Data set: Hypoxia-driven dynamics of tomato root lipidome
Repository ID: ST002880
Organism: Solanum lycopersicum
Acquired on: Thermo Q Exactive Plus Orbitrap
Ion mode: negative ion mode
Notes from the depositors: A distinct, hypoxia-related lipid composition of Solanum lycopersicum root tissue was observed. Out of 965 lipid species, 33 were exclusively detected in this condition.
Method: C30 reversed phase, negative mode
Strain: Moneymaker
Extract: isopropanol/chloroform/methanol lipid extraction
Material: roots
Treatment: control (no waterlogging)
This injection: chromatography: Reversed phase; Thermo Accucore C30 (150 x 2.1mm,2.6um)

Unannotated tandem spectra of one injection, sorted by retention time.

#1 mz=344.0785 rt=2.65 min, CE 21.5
| m/z | rel. int. |
|---|---|
| 344.0786 | 100 |
| 299.0957 | 46 |
| 99.9243 | 26 |
| 115.9194 | 18 |
| 144.9223 | 18 |
| 100.9321 | 7 |
| 193.9265 | 4 |
| 149.9359 | 4 |
| 100.0389 | 4 |
| 116.9271 | 3 |

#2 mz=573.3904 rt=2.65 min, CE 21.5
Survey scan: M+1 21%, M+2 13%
| m/z | rel. int. |
|---|---|
| 513.3688 | 100 |
| 288.2927 | 86 |
| 163.0325 | 13 |

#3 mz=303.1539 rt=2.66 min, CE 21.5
| m/z | rel. int. |
|---|---|
| 303.1541 | 100 |
| 163.0325 | 59 |
| 200.8580 | 35 |
| 275.1592 | 35 |
| 115.9195 | 18 |
| 144.9224 | 18 |
| 199.8502 | 15 |
| 147.0553 | 12 |
| 99.9245 | 12 |
| 116.9274 | 7 |

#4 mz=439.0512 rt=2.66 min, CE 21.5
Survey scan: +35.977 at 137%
| m/z | rel. int. |
|---|---|
| 325.0590 | 100 |
| 112.9843 | 71 |
| 163.0327 | 42 |
| 68.9943 | 10 |
| 253.1840 | 4 |

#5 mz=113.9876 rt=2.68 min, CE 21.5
| m/z | rel. int. |
|---|---|
| 68.9942 | 100 |
| 69.9976 | 87 |
| 97.9299 | 85 |
| 113.9877 | 14 |

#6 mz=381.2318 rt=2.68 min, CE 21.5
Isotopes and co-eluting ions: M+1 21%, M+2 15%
| m/z | rel. int. |
|---|---|
| 381.2323 | 100 |
| 339.0742 | 18 |
| 163.0325 | 15 |
| 162.0250 | 3 |
| 217.0435 | 2 |
| 247.8644 | 1 |
| 166.8903 | 1 |
| 159.8771 | 1 |

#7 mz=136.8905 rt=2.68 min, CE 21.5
| m/z | rel. int. |
|---|---|
| 136.8905 | 100 |
| 93.0331 | 48 |
| 69.9818 | 14 |
| 69.9859 | 4 |
| 73.9184 | 2 |

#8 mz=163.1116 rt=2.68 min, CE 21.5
| m/z | rel. int. |
|---|---|
| 118.9228 | 100 |
| 119.0488 | 46 |
| 134.8933 | 36 |
| 163.1115 | 36 |
| 116.9271 | 30 |
| 118.9913 | 29 |
| 119.9058 | 18 |
| 99.9240 | 16 |
| 142.9241 | 14 |
| 131.0593 | 12 |

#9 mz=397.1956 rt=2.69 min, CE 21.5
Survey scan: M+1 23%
| m/z | rel. int. |
|---|---|
| 163.0325 | 100 |
| 147.0553 | 39 |
| 397.1963 | 35 |
| 311.1224 | 27 |
| 295.1266 | 16 |
| 162.0246 | 14 |
| 101.0591 | 7 |
| 247.0905 | 5 |
| 153.0910 | 4 |

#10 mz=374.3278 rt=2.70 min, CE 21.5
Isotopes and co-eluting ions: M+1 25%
| m/z | rel. int. |
|---|---|
| 69.6264 | 100 |
| 69.6221 | 94 |
| 280.7194 | 16 |
| 82.2665 | 16 |
| 136.4132 | 15 |
| 194.6644 | 15 |
| 71.1344 | 15 |
| 97.2695 | 15 |
| 136.3500 | 15 |
| 139.3767 | 14 |

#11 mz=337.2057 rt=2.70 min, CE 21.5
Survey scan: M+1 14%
| m/z | rel. int. |
|---|---|
| 69.4443 | 100 |
| 69.4401 | 53 |
| 246.8231 | 53 |

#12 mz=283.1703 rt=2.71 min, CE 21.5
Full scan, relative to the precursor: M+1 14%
| m/z | rel. int. |
|---|---|
| 283.1704 | 100 |
| 163.1109 | 3 |
| 278.7150 | 2 |
| 84.1117 | 2 |

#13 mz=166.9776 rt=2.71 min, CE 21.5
| m/z | rel. int. |
|---|---|
| 166.9814 | 100 |
| 57.9744 | 1 |
| 135.0089 | 1 |

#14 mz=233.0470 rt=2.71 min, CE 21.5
| m/z | rel. int. |
|---|---|
| 233.0469 | 100 |
| 83.0484 | 5 |
| 188.9416 | 2 |
| 205.0433 | 2 |
| 58.8896 | 1 |

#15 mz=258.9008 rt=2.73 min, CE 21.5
| m/z | rel. int. |
|---|---|
| 200.8582 | 100 |
| 99.9242 | 4 |

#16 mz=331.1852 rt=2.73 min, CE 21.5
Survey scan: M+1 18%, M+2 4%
| m/z | rel. int. |
|---|---|
| 331.1851 | 100 |
| 163.0325 | 47 |
| 303.1901 | 28 |
| 147.0554 | 7 |
| 162.0244 | 6 |

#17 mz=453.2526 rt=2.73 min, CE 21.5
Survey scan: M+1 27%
| m/z | rel. int. |
|---|---|
| 453.2495 | 100 |
| 256.2361 | 20 |
| 255.2330 | 12 |
| 163.0315 | 5 |
| 165.9770 | 2 |
| 197.0111 | 2 |
| 196.0370 | 1 |
| 394.0027 | 1 |
| 321.1391 | 1 |

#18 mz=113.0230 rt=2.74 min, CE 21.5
| m/z | rel. int. |
|---|---|
| 68.9942 | 100 |

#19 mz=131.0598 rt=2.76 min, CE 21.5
| m/z | rel. int. |
|---|---|
| 131.0603 | 100 |
| 113.9249 | 69 |
| 99.9245 | 22 |
| 87.0437 | 11 |
| 98.9378 | 5 |
| 85.0643 | 4 |

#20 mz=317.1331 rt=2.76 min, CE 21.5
| m/z | rel. int. |
|---|---|
| 163.0325 | 100 |
| 219.0593 | 79 |
| 275.1225 | 67 |
| 289.1747 | 48 |
| 317.1330 | 20 |
| 147.0553 | 15 |
| 162.0244 | 15 |
| 219.0381 | 4 |
| 255.1858 | 4 |

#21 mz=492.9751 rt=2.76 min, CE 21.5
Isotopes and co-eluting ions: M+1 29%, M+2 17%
| m/z | rel. int. |
|---|---|
| 330.9500 | 100 |
| 163.0325 | 38 |
| 165.9779 | 7 |

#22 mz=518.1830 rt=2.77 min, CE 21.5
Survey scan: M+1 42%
| m/z | rel. int. |
|---|---|
| 165.9781 | 100 |
| 351.1966 | 29 |
| 150.0009 | 13 |
| 163.0325 | 12 |

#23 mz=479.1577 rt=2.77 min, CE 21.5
| m/z | rel. int. |
|---|---|
| 163.0326 | 100 |
| 141.0004 | 80 |
| 339.0745 | 65 |
| 69.0951 | 43 |
| 69.0994 | 42 |
| 381.0842 | 31 |
| 437.1476 | 28 |
| 165.9783 | 20 |
| 177.0476 | 8 |
| 363.0738 | 8 |

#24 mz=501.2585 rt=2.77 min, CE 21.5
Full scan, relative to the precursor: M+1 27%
| m/z | rel. int. |
|---|---|
| 163.0325 | 100 |
| 147.0553 | 9 |
| 131.0601 | 5 |

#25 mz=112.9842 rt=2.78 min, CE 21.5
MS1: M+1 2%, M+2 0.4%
| m/z | rel. int. |
|---|---|
| 68.9943 | 100 |
| 112.9842 | 9 |

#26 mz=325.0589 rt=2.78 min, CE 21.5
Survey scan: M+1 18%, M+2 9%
| m/z | rel. int. |
|---|---|
| 325.0588 | 100 |
| 162.0247 | 30 |
| 163.0325 | 15 |

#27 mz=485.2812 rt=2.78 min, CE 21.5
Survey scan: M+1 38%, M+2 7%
| m/z | rel. int. |
|---|---|
| 147.0553 | 100 |
| 337.2175 | 83 |
| 485.2804 | 12 |
| 288.2926 | 9 |

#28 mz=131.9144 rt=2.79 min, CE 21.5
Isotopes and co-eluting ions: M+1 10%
| m/z | rel. int. |
|---|---|
| 115.9194 | 100 |
| 100.9322 | 7 |
| 99.9243 | 7 |

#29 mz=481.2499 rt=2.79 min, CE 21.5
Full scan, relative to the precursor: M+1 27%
| m/z | rel. int. |
|---|---|
| 481.2495 | 100 |
| 163.0326 | 14 |
| 256.2359 | 11 |
| 255.2332 | 5 |
| 165.9779 | 4 |
| 146.0475 | 2 |
| 341.0701 | 2 |
| 278.0698 | 1 |
| 165.0282 | 1 |
| 164.0361 | 1 |

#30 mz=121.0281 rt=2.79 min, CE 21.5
| m/z | rel. int. |
|---|---|
| 121.0281 | 100 |
| 55.0518 | 2 |
| 61.0823 | 2 |

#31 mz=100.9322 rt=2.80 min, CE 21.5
| m/z | rel. int. |
|---|---|
| 100.9322 | 100 |
| 99.9243 | 23 |
| 100.9247 | 21 |
| 100.9644 | 1 |

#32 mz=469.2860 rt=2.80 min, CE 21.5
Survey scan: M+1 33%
| m/z | rel. int. |
|---|---|
| 131.0602 | 100 |
| 337.2175 | 36 |
| 469.2865 | 10 |

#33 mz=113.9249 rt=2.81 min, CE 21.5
| m/z | rel. int. |
|---|---|
| 113.9249 | 100 |
| 97.9299 | 11 |
| 69.9976 | 9 |
| 68.9943 | 8 |

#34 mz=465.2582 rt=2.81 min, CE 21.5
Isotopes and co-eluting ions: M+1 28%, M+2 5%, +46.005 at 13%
| m/z | rel. int. |
|---|---|
| 163.0325 | 100 |

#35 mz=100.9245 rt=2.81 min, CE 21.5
| m/z | rel. int. |
|---|---|
| 100.9321 | 100 |
| 99.9243 | 27 |
| 100.9247 | 23 |
| 100.9016 | 1 |
| 100.9670 | 1 |

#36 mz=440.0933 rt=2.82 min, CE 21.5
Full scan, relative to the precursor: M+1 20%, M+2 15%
| m/z | rel. int. |
|---|---|
| 165.9781 | 100 |
| 163.0325 | 66 |
| 296.0323 | 24 |
| 150.0003 | 5 |
| 326.0620 | 4 |

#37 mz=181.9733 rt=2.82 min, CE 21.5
| m/z | rel. int. |
|---|---|
| 181.9732 | 100 |
| 150.0009 | 42 |
| 112.9841 | 14 |
| 134.0059 | 10 |
| 138.8684 | 9 |
| 139.1116 | 9 |
| 137.9852 | 2 |
| 122.0059 | 2 |
| 149.1831 | 2 |
| 115.9192 | 2 |

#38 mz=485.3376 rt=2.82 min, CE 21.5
| m/z | rel. int. |
|---|---|
| 147.0553 | 100 |
| 337.2174 | 84 |
| 288.2926 | 8 |

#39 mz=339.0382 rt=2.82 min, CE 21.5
| m/z | rel. int. |
|---|---|
| 339.0390 | 100 |
| 176.0041 | 34 |
| 177.0120 | 17 |
| 163.0325 | 12 |
| 321.2065 | 9 |
| 183.0132 | 7 |

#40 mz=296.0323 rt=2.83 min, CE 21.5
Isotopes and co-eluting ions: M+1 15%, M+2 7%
| m/z | rel. int. |
|---|---|
| 296.0322 | 100 |
| 277.2172 | 2 |
| 171.1018 | 1 |
| 195.1381 | 1 |
| 278.2211 | 1 |

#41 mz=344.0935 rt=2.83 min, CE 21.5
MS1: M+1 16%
| m/z | rel. int. |
|---|---|
| 299.0957 | 100 |
| 99.9244 | 66 |
| 144.9221 | 43 |
| 115.9193 | 43 |
| 100.9322 | 19 |
| 163.0326 | 16 |
| 164.0359 | 11 |
| 149.9358 | 10 |
| 193.9256 | 10 |
| 100.0388 | 10 |

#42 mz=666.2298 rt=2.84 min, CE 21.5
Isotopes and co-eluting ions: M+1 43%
| m/z | rel. int. |
|---|---|
| 165.9780 | 100 |
| 328.0045 | 86 |
| 163.0322 | 5 |

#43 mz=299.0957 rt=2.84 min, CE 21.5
| m/z | rel. int. |
|---|---|
| 299.0956 | 100 |
| 116.9271 | 17 |
| 255.1051 | 3 |
| 115.9192 | 2 |
| 99.9246 | 2 |
| 100.9325 | 1 |
| 287.0957 | 1 |

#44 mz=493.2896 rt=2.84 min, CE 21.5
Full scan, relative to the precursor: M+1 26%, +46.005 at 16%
| m/z | rel. int. |
|---|---|
| 163.0325 | 100 |
| 330.9499 | 32 |
| 493.2910 | 10 |
| 165.9780 | 7 |

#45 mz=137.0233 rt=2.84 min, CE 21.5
| m/z | rel. int. |
|---|---|
| 93.0331 | 100 |
| 137.0233 | 87 |

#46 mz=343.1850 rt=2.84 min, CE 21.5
| m/z | rel. int. |
|---|---|
| 343.1851 | 100 |
| 163.0326 | 79 |
| 315.1907 | 28 |
| 149.9359 | 27 |
| 193.9259 | 19 |
| 299.0972 | 9 |
| 147.0547 | 9 |
| 162.0245 | 8 |
| 325.2178 | 8 |
| 208.8694 | 6 |

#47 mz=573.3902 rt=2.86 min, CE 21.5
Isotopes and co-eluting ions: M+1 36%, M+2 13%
| m/z | rel. int. |
|---|---|
| 513.3690 | 100 |
| 288.2927 | 43 |
| 163.0326 | 9 |
| 57.0422 | 6 |

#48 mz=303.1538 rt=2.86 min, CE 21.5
| m/z | rel. int. |
|---|---|
| 303.1540 | 100 |
| 163.0327 | 75 |
| 275.1587 | 33 |
| 200.8583 | 23 |
| 115.9193 | 14 |
| 199.8496 | 12 |
| 162.0244 | 12 |
| 144.9224 | 12 |
| 99.9245 | 11 |
| 147.0553 | 9 |

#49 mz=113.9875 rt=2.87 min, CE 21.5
| m/z | rel. int. |
|---|---|
| 97.9299 | 100 |
| 68.9943 | 76 |
| 69.9976 | 67 |
| 113.9878 | 16 |

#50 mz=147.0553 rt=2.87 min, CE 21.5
| m/z | rel. int. |
|---|---|
| 117.9175 | 100 |
| 90.9322 | 63 |
| 91.9299 | 42 |
| 102.9308 | 37 |
| 147.0555 | 32 |
| 100.9244 | 24 |
| 115.9191 | 22 |
| 93.9455 | 20 |
| 90.9221 | 17 |
| 119.9251 | 16 |

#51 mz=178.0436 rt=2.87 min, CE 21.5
| m/z | rel. int. |
|---|---|
| 178.0435 | 100 |
| 162.0248 | 76 |
| 68.9584 | 52 |
| 146.0473 | 23 |
| 134.8739 | 15 |
| 134.9864 | 12 |
| 145.0394 | 8 |
| 131.0602 | 4 |
| 150.9527 | 3 |

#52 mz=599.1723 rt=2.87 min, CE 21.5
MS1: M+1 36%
| m/z | rel. int. |
|---|---|
| 163.0325 | 100 |
| 339.0742 | 47 |
| 271.0915 | 10 |
| 112.9842 | 9 |

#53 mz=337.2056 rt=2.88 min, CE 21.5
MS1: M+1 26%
| m/z | rel. int. |
|---|---|
| 69.6250 | 100 |
| 246.8240 | 50 |

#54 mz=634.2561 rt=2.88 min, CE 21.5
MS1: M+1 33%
| m/z | rel. int. |
|---|---|
| 165.9781 | 100 |
| 150.0008 | 13 |
| 163.0325 | 11 |

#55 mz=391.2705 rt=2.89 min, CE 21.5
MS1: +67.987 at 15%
| m/z | rel. int. |
|---|---|
| 345.2831 | 100 |
| 255.2325 | 44 |
| 163.0325 | 32 |
| 316.2802 | 20 |
| 313.9799 | 15 |
| 152.9949 | 15 |
| 60.0868 | 15 |
| 108.9689 | 15 |

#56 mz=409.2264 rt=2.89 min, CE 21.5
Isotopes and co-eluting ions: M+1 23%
| m/z | rel. int. |
|---|---|
| 409.2271 | 100 |
| 255.2327 | 20 |
| 152.9849 | 10 |
| 311.0509 | 6 |
| 163.0327 | 6 |
| 310.0497 | 2 |
| 332.8796 | 1 |
| 73.0006 | 1 |

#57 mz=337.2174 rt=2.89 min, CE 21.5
| m/z | rel. int. |
|---|---|
| 337.2168 | 100 |
| 246.8242 | 1 |

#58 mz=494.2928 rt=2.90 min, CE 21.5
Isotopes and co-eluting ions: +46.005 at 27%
| m/z | rel. int. |
|---|---|
| 163.0325 | 100 |
| 164.0361 | 34 |
| 165.9781 | 29 |
| 494.2925 | 20 |
| 331.9524 | 8 |
| 330.9491 | 6 |
| 332.9471 | 5 |

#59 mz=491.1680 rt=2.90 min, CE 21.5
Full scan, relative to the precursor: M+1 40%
| m/z | rel. int. |
|---|---|
| 163.0325 | 100 |
| 158.9745 | 21 |
| 162.0247 | 10 |
| 115.9192 | 9 |
| 203.0283 | 9 |
| 100.9319 | 5 |
| 167.9734 | 4 |

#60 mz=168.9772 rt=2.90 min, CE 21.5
| m/z | rel. int. |
|---|---|
| 168.9772 | 100 |
| 125.0958 | 22 |
| 125.0595 | 2 |
| 92.0930 | 1 |

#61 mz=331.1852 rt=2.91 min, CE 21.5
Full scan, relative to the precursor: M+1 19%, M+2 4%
| m/z | rel. int. |
|---|---|
| 331.1851 | 100 |
| 163.0325 | 48 |
| 303.1901 | 28 |
| 147.0553 | 7 |
| 162.0245 | 6 |

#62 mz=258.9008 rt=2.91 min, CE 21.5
| m/z | rel. int. |
|---|---|
| 200.8582 | 100 |
| 99.9242 | 4 |

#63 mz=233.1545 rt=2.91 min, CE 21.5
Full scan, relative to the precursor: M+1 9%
| m/z | rel. int. |
|---|---|
| 233.1543 | 100 |
| 70.8833 | 3 |
| 205.0434 | 2 |
| 99.0071 | 1 |
| 83.0486 | 1 |
| 188.9414 | 1 |
| 59.0544 | 1 |
| 129.0172 | 1 |
| 163.0328 | 1 |
| 57.9600 | 1 |

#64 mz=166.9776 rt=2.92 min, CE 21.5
| m/z | rel. int. |
|---|---|
| 166.9812 | 100 |
| 135.0094 | 1 |
| 57.9746 | 1 |

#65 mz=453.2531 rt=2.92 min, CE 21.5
| m/z | rel. int. |
|---|---|
| 453.2554 | 100 |
| 256.2364 | 77 |
| 255.2330 | 30 |
| 163.0325 | 8 |
| 196.0373 | 7 |
| 165.9785 | 4 |

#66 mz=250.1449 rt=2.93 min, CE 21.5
| m/z | rel. int. |
|---|---|
| 250.1447 | 100 |
| 69.0212 | 24 |
| 69.0169 | 11 |
| 57.9742 | 7 |
| 162.0247 | 6 |
| 103.9188 | 5 |
| 204.9803 | 4 |
| 112.9843 | 4 |
| 123.9452 | 2 |
| 143.9777 | 1 |

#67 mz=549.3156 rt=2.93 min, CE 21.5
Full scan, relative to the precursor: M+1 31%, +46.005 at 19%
| m/z | rel. int. |
|---|---|
| 163.0325 | 100 |
| 549.3168 | 13 |
| 165.9780 | 4 |

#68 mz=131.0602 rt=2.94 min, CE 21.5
| m/z | rel. int. |
|---|---|
| 113.9249 | 100 |
| 131.0603 | 93 |
| 99.9244 | 34 |
| 87.0437 | 8 |
| 98.9377 | 7 |
| 85.0644 | 4 |

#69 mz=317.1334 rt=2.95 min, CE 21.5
| m/z | rel. int. |
|---|---|
| 163.0325 | 100 |
| 219.0594 | 78 |
| 275.1226 | 73 |
| 289.1746 | 57 |
| 317.1332 | 21 |
| 147.0553 | 14 |
| 162.0244 | 13 |

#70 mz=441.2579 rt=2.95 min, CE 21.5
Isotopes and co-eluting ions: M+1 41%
| m/z | rel. int. |
|---|---|
| 441.2583 | 100 |
| 163.0325 | 79 |
| 162.0247 | 55 |
| 165.9781 | 55 |
| 166.9814 | 23 |
| 164.0361 | 16 |
| 297.0341 | 10 |
| 296.0309 | 4 |
| 167.9739 | 4 |
| 112.9842 | 4 |

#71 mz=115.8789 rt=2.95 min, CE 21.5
| m/z | rel. int. |
|---|---|
| 99.9243 | 100 |

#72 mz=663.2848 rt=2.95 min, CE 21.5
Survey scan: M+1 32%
| m/z | rel. int. |
|---|---|
| 325.0587 | 100 |
| 163.0325 | 17 |
| 165.9781 | 8 |
| 112.9843 | 6 |
| 496.2852 | 6 |
| 327.0555 | 5 |
| 194.0092 | 5 |
| 158.9741 | 4 |

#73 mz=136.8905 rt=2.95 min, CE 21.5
| m/z | rel. int. |
|---|---|
| 136.8905 | 100 |
| 93.0331 | 41 |
| 68.9179 | 29 |
| 68.9137 | 26 |
| 97.0886 | 2 |

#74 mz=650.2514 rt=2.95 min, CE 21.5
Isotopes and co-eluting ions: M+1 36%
| m/z | rel. int. |
|---|---|
| 165.9780 | 100 |
| 163.0325 | 20 |

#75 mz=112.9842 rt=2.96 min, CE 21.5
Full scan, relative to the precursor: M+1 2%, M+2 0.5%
| m/z | rel. int. |
|---|---|
| 68.9943 | 100 |
| 112.9843 | 9 |

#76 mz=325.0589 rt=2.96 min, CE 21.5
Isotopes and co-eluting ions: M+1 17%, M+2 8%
| m/z | rel. int. |
|---|---|
| 325.0588 | 100 |
| 162.0247 | 31 |
| 163.0325 | 15 |

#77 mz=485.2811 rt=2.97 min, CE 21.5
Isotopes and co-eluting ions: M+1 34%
| m/z | rel. int. |
|---|---|
| 147.0553 | 100 |
| 337.2176 | 86 |
| 485.2799 | 12 |
| 288.2928 | 8 |

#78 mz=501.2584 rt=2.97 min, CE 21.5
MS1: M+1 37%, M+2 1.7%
| m/z | rel. int. |
|---|---|
| 163.0325 | 100 |

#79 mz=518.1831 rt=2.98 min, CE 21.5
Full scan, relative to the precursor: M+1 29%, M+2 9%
| m/z | rel. int. |
|---|---|
| 165.9781 | 100 |
| 351.1968 | 31 |
| 150.0009 | 31 |
| 163.0326 | 14 |

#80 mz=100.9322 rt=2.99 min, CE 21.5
| m/z | rel. int. |
|---|---|
| 100.9321 | 100 |
| 99.9243 | 23 |
| 100.9246 | 18 |
| 100.9659 | 1 |
| 100.9021 | 1 |

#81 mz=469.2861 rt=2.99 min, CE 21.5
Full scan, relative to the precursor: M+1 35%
| m/z | rel. int. |
|---|---|
| 131.0602 | 100 |
| 337.2175 | 33 |
| 469.2846 | 9 |
| 163.0326 | 8 |

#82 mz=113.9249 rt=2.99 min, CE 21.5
| m/z | rel. int. |
|---|---|
| 113.9249 | 100 |
| 97.9299 | 12 |
| 68.9942 | 9 |
| 69.9976 | 8 |

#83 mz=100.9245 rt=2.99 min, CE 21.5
| m/z | rel. int. |
|---|---|
| 100.9322 | 100 |
| 99.9243 | 24 |
| 100.9247 | 21 |
| 100.9656 | 1 |

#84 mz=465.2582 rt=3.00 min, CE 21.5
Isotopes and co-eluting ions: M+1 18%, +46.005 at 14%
| m/z | rel. int. |
|---|---|
| 163.0325 | 100 |

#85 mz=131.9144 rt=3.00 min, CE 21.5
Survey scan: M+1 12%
| m/z | rel. int. |
|---|---|
| 115.9194 | 100 |
| 99.9243 | 6 |
| 100.9323 | 6 |

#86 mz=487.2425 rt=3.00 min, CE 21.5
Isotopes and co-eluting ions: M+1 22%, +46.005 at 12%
| m/z | rel. int. |
|---|---|
| 487.2416 | 100 |
| 147.0553 | 18 |
| 339.2243 | 16 |
| 148.0591 | 12 |
| 338.2212 | 11 |
| 69.0241 | 9 |
| 163.0327 | 4 |
| 337.2184 | 3 |
| 165.9785 | 3 |
| 69.0283 | 2 |

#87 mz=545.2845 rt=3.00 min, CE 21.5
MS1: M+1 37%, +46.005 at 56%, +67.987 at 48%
| m/z | rel. int. |
|---|---|
| 163.0325 | 100 |
| 545.2823 | 13 |

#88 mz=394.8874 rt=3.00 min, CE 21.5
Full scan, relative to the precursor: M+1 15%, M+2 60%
| m/z | rel. int. |
|---|---|
| 394.8872 | 100 |
| 165.9781 | 36 |
| 163.0326 | 11 |
| 334.1651 | 3 |
| 162.0248 | 2 |
| 359.0153 | 1 |

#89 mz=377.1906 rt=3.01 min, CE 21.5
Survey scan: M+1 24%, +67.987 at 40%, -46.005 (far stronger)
| m/z | rel. int. |
|---|---|
| 331.1859 | 100 |
| 163.0322 | 20 |
| 320.0440 | 13 |
| 70.8924 | 11 |
| 101.1048 | 11 |

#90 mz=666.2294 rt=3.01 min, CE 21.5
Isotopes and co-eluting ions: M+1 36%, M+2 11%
| m/z | rel. int. |
|---|---|
| 165.9780 | 100 |
| 328.0044 | 91 |

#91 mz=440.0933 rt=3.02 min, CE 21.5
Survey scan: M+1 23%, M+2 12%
| m/z | rel. int. |
|---|---|
| 165.9781 | 100 |
| 163.0325 | 57 |
| 296.0323 | 23 |
| 150.0007 | 4 |

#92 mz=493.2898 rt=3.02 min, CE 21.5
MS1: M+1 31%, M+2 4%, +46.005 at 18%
| m/z | rel. int. |
|---|---|
| 163.0325 | 100 |
| 330.9500 | 9 |
| 493.2907 | 9 |
| 165.9781 | 6 |

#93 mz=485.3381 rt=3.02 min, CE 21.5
| m/z | rel. int. |
|---|---|
| 147.0553 | 100 |
| 337.2175 | 85 |
| 288.2927 | 34 |
| 485.3385 | 24 |

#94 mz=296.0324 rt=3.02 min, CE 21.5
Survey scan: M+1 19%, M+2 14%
| m/z | rel. int. |
|---|---|
| 296.0322 | 100 |
| 277.2186 | 2 |
| 195.1385 | 1 |
| 278.2216 | 1 |
| 171.1022 | 1 |
| 59.0122 | 1 |
| 264.0617 | 1 |

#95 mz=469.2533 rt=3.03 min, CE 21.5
| m/z | rel. int. |
|---|---|
| 131.0602 | 100 |
| 163.0325 | 41 |
| 469.2556 | 35 |
| 337.2175 | 32 |

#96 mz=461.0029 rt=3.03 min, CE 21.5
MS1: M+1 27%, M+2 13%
| m/z | rel. int. |
|---|---|
| 298.9778 | 100 |
| 163.0325 | 11 |
| 461.0027 | 8 |
| 165.9782 | 4 |

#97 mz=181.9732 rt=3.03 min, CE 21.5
| m/z | rel. int. |
|---|---|
| 181.9732 | 100 |
| 150.0007 | 62 |
| 134.0056 | 16 |
| 112.9844 | 16 |
| 138.8688 | 10 |
| 139.1113 | 9 |
| 115.9196 | 3 |
| 68.9941 | 3 |

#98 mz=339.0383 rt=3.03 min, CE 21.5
| m/z | rel. int. |
|---|---|
| 339.0382 | 100 |
| 176.0041 | 37 |
| 177.0120 | 16 |
| 163.0327 | 8 |
| 321.2064 | 6 |
| 248.8248 | 4 |

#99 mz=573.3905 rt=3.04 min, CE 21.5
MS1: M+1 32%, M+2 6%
| m/z | rel. int. |
|---|---|
| 513.3691 | 100 |
| 288.2927 | 39 |
| 57.0423 | 6 |
| 163.0325 | 5 |

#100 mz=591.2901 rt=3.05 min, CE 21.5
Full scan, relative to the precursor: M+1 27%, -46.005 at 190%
| m/z | rel. int. |
|---|---|
| 163.0325 | 100 |
| 545.2823 | 24 |
| 70.9811 | 9 |
| 165.9780 | 6 |
